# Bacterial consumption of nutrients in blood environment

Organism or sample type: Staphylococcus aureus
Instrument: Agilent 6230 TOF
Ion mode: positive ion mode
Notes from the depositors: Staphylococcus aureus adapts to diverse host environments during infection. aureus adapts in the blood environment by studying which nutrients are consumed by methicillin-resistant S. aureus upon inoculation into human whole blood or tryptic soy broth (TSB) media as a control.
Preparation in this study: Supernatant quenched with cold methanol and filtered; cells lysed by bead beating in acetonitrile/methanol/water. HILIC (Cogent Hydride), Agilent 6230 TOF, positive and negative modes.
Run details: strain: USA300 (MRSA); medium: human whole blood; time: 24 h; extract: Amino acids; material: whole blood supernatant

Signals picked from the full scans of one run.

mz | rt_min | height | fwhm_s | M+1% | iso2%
362.983 | 23.15 | 6.5e3 | 30 | - | -
76.037 | 23.17 | 1.6e4 | 128 | - | -
302.133 | 23.17 | 7.8e3 | 18 | - | -
104.061 | 23.17 | 7.5e3 | 13 | - | -
159.010 | 23.18 | 1.5e4 | 33 | - | -
315.032 | 23.18 | 8.7e3 | 12 | - | -
266.113 | 23.18 | 7.4e3 | 9 | - | -
159.079 | 23.18 | 7.2e3 | 14 | - | -
189.062 | 23.22 | 7.6e3 | 48 | - | -
171.091 | 23.23 | 1.8e4 | 19 | - | -
113.050 | 23.23 | 7.7e3 | 16 | - | -
62.490 | 23.23 | 6.6e3 | 42 | - | -
216.091 | 23.25 | 7.7e3 | 13 | - | -
337.056 | 23.27 | 1.0e4 | 24 | - | -
205.058 | 23.28 | 1.4e4 | 8 | - | -
288.116 | 23.28 | 1.2e4 | 9 | - | -
240.125 | 23.28 | 9.3e3 | 55 | - | -
254.116 | 23.28 | 9.0e3 | 19 | - | -
266.109 | 23.28 | 8.5e3 | 18 | - | -
292.142 | 23.30 | 6.7e3 | 19 | - | -
229.120 | 23.32 | 1.9e4 | 25 | - | -
302.970 | 23.32 | 8.0e3 | 20 | - | -
212.104 | 23.33 | 7.7e3 | 31 | - | -
248.152 | 23.33 | 6.8e3 | 5 | - | -
322.189 | 23.35 | 1.7e4 | 7 | - | -
279.123 | 23.35 | 1.4e4 | 8 | - | -
272.099 | 23.35 | 9.2e3 | 8 | - | -
278.144 | 23.38 | 1.0e4 | 8 | - | -
316.976 | 23.38 | 7.5e3 | 44 | - | -
290.128 | 23.38 | 6.8e3 | 7 | - | -
321.140 | 23.38 | 6.4e3 | 17 | - | -
113.047 | 23.40 | 7.2e3 | 17 | - | -
233.082 | 23.42 | 1.4e4 | 9 | - | -
297.156 | 23.42 | 1.2e4 | 12 | - | -
281.139 | 23.43 | 1.2e4 | 26 | - | -
313.996 | 23.43 | 9.0e3 | 17 | - | -
235.121 | 23.45 | 1.6e4 | 56 | - | -
378.954 | 23.45 | 1.0e4 | 31 | - | -
189.065 | 23.45 | 6.3e3 | 9 | - | -
315.161 | 23.47 | 6.6e3 | 15 | - | -
